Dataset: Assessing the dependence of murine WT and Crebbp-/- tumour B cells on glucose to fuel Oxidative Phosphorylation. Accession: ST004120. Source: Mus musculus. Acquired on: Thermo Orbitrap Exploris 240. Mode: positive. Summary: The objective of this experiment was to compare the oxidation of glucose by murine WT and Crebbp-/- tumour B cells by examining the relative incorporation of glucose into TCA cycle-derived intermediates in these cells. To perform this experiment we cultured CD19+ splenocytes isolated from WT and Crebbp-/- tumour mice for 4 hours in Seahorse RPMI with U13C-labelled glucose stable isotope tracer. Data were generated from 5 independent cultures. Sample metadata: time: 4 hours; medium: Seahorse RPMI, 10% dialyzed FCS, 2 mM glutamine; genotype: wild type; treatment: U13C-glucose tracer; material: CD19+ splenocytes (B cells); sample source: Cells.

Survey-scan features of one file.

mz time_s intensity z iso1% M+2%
172.116 1099 2.5e5 - - -
270.148 1099 4.7e4 - - -
212.089 1100 4.3e5 - - -
578.275 1100 4.9e4 - - -
125.071 1102 6.4e4 - - -
139.018 1103 1.8e5 - - -
179.990 1103 4.2e4 - - -
175.133 1104 4.6e4 - - -
95.061 1106 5.3e5 - - -
112.087 1107 8.0e5 - - -
407.193 1107 4.7e4 - - -
212.053 1108 6.7e4 - - -
250.994 1109 7.1e4 - - -
123.040 1110 1.6e5 - - -
292.142 1110 7.7e4 - - -
252.049 1110 4.1e4 - - -
212.090 1111 4.2e5 - - -
102.055 1111 3.1e5 - - -
96.957 1111 1.4e5 - - -
351.938 1112 1.2e5 - - -
76.076 1113 4.9e4 - - -
212.136 1114 5.1e4 - - -
102.055 1115 3.2e5 - - -
196.967 1115 4.5e4 - - -
112.087 1116 7.3e5 - - -
212.107 1116 9.0e4 1 16 29
212.081 1116 6.7e4 - - -
95.061 1117 4.9e5 - - -
94.065 1119 6.3e4 - - -
120.066 1119 6.0e4 - - -
175.133 1123 5.1e4 - - -
174.001 1124 8.2e4 - - -
212.099 1125 7.6e5 - - -
95.061 1125 4.8e5 - - -
90.055 1125 5.7e4 - - -
119.040 1126 1.3e5 - - -
123.040 1127 1.6e5 - - -
102.055 1128 3.8e5 - - -
203.085 1128 9.1e4 1 20 -
97.991 1129 3.0e5 - - -
175.133 1130 5.2e4 - - -
100.078 1132 5.3e4 - - -
462.147 1133 8.6e4 - - -
101.080 1138 3.4e5 - - -
102.055 1138 3.4e5 - - -
280.121 1139 1.1e5 - - -
84.044 1139 7.5e4 - - -
212.099 1140 5.7e5 - - -
95.061 1142 3.9e5 - - -
274.057 1142 8.2e4 - - -
290.035 1143 1.7e5 - - -
291.069 1143 1.5e5 - - -
215.094 1144 1.9e5 - - -
212.090 1145 4.0e5 - - -
304.248 1146 8.5e4 - - -
656.253 1146 8.4e4 - - -
356.006 1146 8.0e4 - - -
284.197 1146 5.9e4 - - -
252.049 1146 5.3e4 - - -
141.091 1146 4.7e4 - - -
227.128 1146 4.6e4 - - -
250.042 1146 4.3e4 - - -
102.091 1146 4.1e4 - - -
424.186 1146 4.0e4 - - -
257.153 1146 3.9e4 - - -
446.169 1147 1.5e5 - - -
408.368 1147 1.3e5 - - -
251.054 1147 7.7e4 - - -
280.162 1147 5.9e4 - - -
373.350 1147 5.3e4 - - -
461.139 1148 8.0e4 - - -
272.258 1148 7.5e4 - - -
616.288 1148 6.3e4 - - -
128.954 1149 2.3e5 - - -
212.033 1149 1.5e5 - - -
214.102 1149 8.1e4 - - -
212.137 1149 6.9e4 - - -
600.469 1149 5.3e4 - - -
308.197 1149 5.2e4 - - -
114.066 1149 4.5e4 - - -
264.159 1149 4.3e4 - - -
98.071 1150 3.0e5 - - -
85.076 1150 1.3e5 - - -
545.999 1150 6.6e4 - - -
144.066 1150 5.7e4 - - -
126.103 1150 5.3e4 - - -
234.918 1150 5.3e4 - - -
541.044 1150 4.3e4 - - -
355.368 1150 4.2e4 - - -
492.324 1151 4.8e4 - - -
236.073 1152 2.6e5 - - -
339.621 1152 1.1e5 - - -
113.090 1152 9.0e4 - - -
467.147 1152 7.7e4 - - -
168.946 1152 6.2e4 - - -
256.059 1153 1.5e5 - - -
421.174 1153 1.4e5 - - -
166.975 1153 1.1e5 - - -
337.330 1153 8.2e4 - - -
389.112 1153 7.9e4 - - -
299.258 1153 6.8e4 - - -
271.227 1153 6.3e4 - - -
289.274 1153 6.1e4 - - -
362.023 1153 5.0e4 - - -
227.103 1153 4.4e4 - - -
365.207 1154 5.6e5 1 21 -
401.248 1154 3.3e5 1 13 -
353.207 1154 2.9e5 - - -
331.002 1154 2.5e5 - - -
406.222 1154 2.4e5 - - -
438.379 1154 2.3e5 1 30 -
350.327 1154 2.1e5 - - -
315.123 1154 1.8e5 - - -
211.169 1154 1.8e5 - - -
360.181 1154 1.7e5 - - -
193.095 1154 1.6e5 - - -
227.201 1154 1.6e5 - - -
482.405 1154 1.6e5 1 35 -
331.202 1154 1.5e5 - - -
275.175 1154 1.5e5 - - -
526.432 1154 1.5e5 - - -
199.169 1154 1.3e5 - - -
283.263 1154 1.3e5 - - -
284.295 1154 1.3e5 - - -
452.395 1154 1.3e5 1 27 -
496.421 1154 1.3e5 - - -
149.060 1154 1.2e5 - - -
388.342 1154 1.2e5 - - -
261.160 1154 1.2e5 - - -
280.264 1154 1.1e5 - - -
342.218 1154 1.1e5 - - -
286.238 1154 1.0e5 - - -
200.165 1154 1.0e5 - - -
222.149 1154 1.0e5 - - -
222.185 1154 9.5e4 - - -
306.300 1154 9.1e4 - - -
426.366 1154 9.1e4 - - -
286.201 1154 9.0e4 - - -
540.447 1154 9.0e4 - - -
420.332 1154 9.0e4 - - -
256.264 1154 8.9e4 - - -
288.253 1154 8.5e4 - - -
388.212 1154 8.3e4 - - -
286.274 1154 8.1e4 - - -
267.232 1154 8.0e4 - - -
242.211 1154 7.9e4 - - -
490.426 1154 7.5e4 - - -
275.091 1154 7.4e4 - - -
294.206 1154 6.9e4 - - -
281.248 1154 6.7e4 - - -
177.055 1154 6.5e4 - - -
628.195 1154 6.4e4 - - -
253.216 1154 6.4e4 - - -
251.000 1154 6.0e4 - - -
243.196 1154 5.5e4 - - -
195.123 1154 5.4e4 - - -
279.093 1154 5.4e4 - - -
273.254 1154 5.4e4 - - -
287.222 1154 5.4e4 - - -
295.263 1154 5.0e4 - - -
584.474 1154 5.0e4 - - -
293.222 1154 4.9e4 - - -
334.311 1154 4.2e4 - - -
285.181 1154 4.0e4 - - -
339.264 1154 4.0e4 - - -
327.008 1154 7.0e5 1 11 100
279.159 1154 3.2e5 - - -
371.316 1154 3.0e5 1 25 -
172.133 1154 3.0e5 - - -
316.285 1154 2.8e5 1 21 -
685.204 1154 2.7e5 - - -
394.353 1154 2.7e5 1 22 -
419.316 1154 2.5e5 1 40 -
332.149 1154 2.0e5 1 19 -
297.160 1154 2.0e5 1 20 -
316.188 1154 1.9e5 - - -
343.154 1154 1.9e5 1 30 -
163.075 1154 1.9e5 - - -
370.234 1154 1.9e5 - - -
269.248 1154 1.9e5 1 22 -
372.347 1154 1.8e5 1 25 -
298.274 1154 1.8e5 - - -
278.212 1154 1.5e5 - - -
352.321 1154 1.4e5 1 29 -
313.191 1154 1.3e5 - - -
149.023 1154 1.3e5 - - -
243.207 1154 1.2e5 - - -
193.159 1154 1.2e5 - - -
570.458 1154 1.1e5 - - -
311.295 1154 1.1e5 - - -
335.158 1154 1.0e5 - - -
380.337 1154 1.0e5 - - -
423.249 1154 1.0e5 - - -
428.276 1154 1.0e5 - - -
297.279 1154 9.6e4 - - -
340.357 1154 9.1e4 - - -
290.269 1154 8.4e4 - - -
251.201 1154 8.2e4 - - -
300.290 1154 8.0e4 - - -
482.363 1154 7.4e4 - - -
